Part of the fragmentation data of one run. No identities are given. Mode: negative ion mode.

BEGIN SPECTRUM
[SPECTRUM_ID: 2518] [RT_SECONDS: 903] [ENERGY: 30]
99.9214=0.054; 100.9327=0.353; 101.9344=0.064; 130.9441=0.177; 134.8929=0.071; 152.9968=0.126;
199.1706=1.000; 200.1751=0.147; 253.2159=0.053; 255.2284=0.055; 283.2655=0.052; 305.2171=0.097;
337.2122=0.053; 337.2858=0.063; 339.2013=0.093; 597.3055=0.174; 686.4824=0.052; 714.5076=0.113
END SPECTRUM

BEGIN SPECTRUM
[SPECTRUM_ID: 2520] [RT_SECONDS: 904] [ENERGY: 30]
99.9258=0.053; 100.9339=0.281; 130.9449=0.160; 134.8910=0.042; 152.9955=0.111; 199.1693=1.000;
200.1728=0.131; 250.1420=0.045; 253.2168=0.050; 305.2149=0.043; 337.2007=0.059; 339.2036=0.093;
435.2537=0.046; 522.2858=0.073; 597.3085=0.078; 686.4764=0.042; 714.5087=0.099; 715.5073=0.044
END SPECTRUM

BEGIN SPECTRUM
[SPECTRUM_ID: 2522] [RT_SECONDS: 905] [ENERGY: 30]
99.9246=0.108; 100.9342=0.394; 130.9446=0.217; 134.8928=0.091; 152.9967=0.153; 199.1703=1.000;
200.1723=0.162; 250.1422=0.161; 253.2183=0.084; 255.2369=0.065; 305.2151=0.073; 337.2108=0.060;
339.2032=0.143; 435.2543=0.097; 522.2803=0.080; 597.3027=0.105; 714.5211=0.166; 715.5075=0.072
END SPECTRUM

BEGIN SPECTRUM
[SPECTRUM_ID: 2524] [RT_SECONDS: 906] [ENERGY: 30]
99.9256=0.177; 100.9336=0.836; 130.9436=0.564; 134.8927=0.179; 152.9975=0.262; 199.1708=1.000;
200.1776=0.127; 205.1598=0.327; 225.1902=0.157; 250.1448=0.446; 253.2196=0.146; 339.2045=0.125;
381.2338=0.125; 435.2591=0.153; 522.2872=0.123; 597.3022=0.135; 714.5087=0.300; 715.5163=0.178
END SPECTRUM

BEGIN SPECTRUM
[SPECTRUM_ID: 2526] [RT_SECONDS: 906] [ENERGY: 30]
99.9265=0.220; 100.9337=0.887; 130.9434=0.572; 134.8945=0.131; 153.0000=0.135; 199.1706=0.417;
205.1588=1.000; 206.1644=0.154; 225.1848=0.656; 250.1445=0.360; 253.2148=0.183; 283.2641=0.110;
321.2132=0.169; 381.2386=0.115; 425.2597=0.111; 485.2906=0.102; 714.5075=0.343; 715.4965=0.135
END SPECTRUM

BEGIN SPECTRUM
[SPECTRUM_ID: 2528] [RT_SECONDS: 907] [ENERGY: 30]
99.9268=0.180; 100.9331=0.808; 101.9327=0.114; 130.9452=0.486; 134.8945=0.201; 199.1754=0.112;
205.1599=1.000; 206.1662=0.163; 225.1847=0.603; 226.1948=0.128; 250.1458=0.136; 253.2184=0.227;
277.2180=0.092; 283.2671=0.129; 321.2118=0.224; 425.2635=0.092; 714.5120=0.234; 715.5105=0.115
END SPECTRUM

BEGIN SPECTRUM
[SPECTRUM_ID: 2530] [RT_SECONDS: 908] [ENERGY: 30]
99.9258=0.267; 100.9329=1.000; 101.9330=0.133; 130.9439=0.463; 134.8933=0.259; 205.1588=0.884;
206.1635=0.171; 225.1826=0.599; 226.1907=0.121; 253.2181=0.748; 254.2240=0.159; 255.2328=0.121;
277.2140=0.133; 279.2231=0.125; 283.2647=0.146; 321.2125=0.274; 450.2644=0.141; 714.5114=0.266
END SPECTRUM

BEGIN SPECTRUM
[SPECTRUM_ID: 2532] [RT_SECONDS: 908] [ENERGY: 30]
99.9274=0.260; 100.9334=1.000; 101.9324=0.138; 130.9453=0.542; 134.8941=0.272; 136.8953=0.131;
199.1729=0.097; 205.1593=0.538; 225.1874=0.287; 253.2164=0.861; 254.2196=0.192; 255.2299=0.144;
283.2655=0.106; 321.2084=0.143; 450.2689=0.131; 478.2963=0.302; 714.5165=0.376; 715.5126=0.137
END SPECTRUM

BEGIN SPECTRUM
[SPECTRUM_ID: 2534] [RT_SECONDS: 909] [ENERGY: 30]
99.9245=0.231; 100.9338=0.812; 101.9364=0.095; 130.9432=0.499; 134.8966=0.187; 136.8898=0.145;
205.1559=0.295; 225.1851=0.088; 253.2179=1.000; 254.2238=0.161; 255.2321=0.112; 279.2342=0.080;
281.2526=0.083; 283.2601=0.138; 450.2610=0.148; 478.2885=0.230; 714.5084=0.252; 715.5172=0.143
END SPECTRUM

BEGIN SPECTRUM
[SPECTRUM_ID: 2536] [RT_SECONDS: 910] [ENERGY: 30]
99.9252=0.310; 100.9341=1.000; 101.9316=0.159; 130.9447=0.677; 134.8931=0.315; 136.8848=0.089;
200.8594=0.103; 205.1584=0.229; 251.2098=0.089; 253.2160=0.878; 254.2207=0.163; 255.2350=0.232;
279.2358=0.121; 283.2591=0.205; 450.2486=0.146; 478.2971=0.287; 714.5114=0.280; 715.5244=0.105
END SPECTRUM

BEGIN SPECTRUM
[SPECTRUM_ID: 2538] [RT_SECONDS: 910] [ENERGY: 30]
99.9260=0.323; 100.9336=1.000; 101.9315=0.152; 130.9443=0.689; 134.8938=0.316; 136.8928=0.113;
205.1556=0.147; 217.0540=0.086; 253.2173=0.619; 254.2206=0.127; 255.2314=0.152; 279.2336=0.377;
283.2680=0.186; 450.2658=0.123; 478.2933=0.158; 714.5034=0.258; 715.5121=0.177; 742.5192=0.093
END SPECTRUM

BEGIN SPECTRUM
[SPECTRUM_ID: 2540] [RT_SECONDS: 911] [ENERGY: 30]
99.9259=0.302; 100.9342=1.000; 101.9321=0.166; 130.9439=0.715; 131.9422=0.134; 134.8933=0.279;
136.8905=0.106; 227.2054=0.302; 253.2165=0.537; 255.2294=0.150; 279.2324=0.679; 280.2435=0.156;
283.2652=0.192; 327.2402=0.106; 476.2758=0.157; 478.2951=0.166; 504.3051=0.106; 714.5095=0.230
END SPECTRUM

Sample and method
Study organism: Drosophila melanogaster
Acquired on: Waters Xevo QTofMS
Sample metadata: sex: male; organism: Drosophila melanogaster; straine: w1118; age: 7 days; genotype: lipt2-/
Title: Metabolomic analysis of lipt2 mutants in drosophila melanogaster
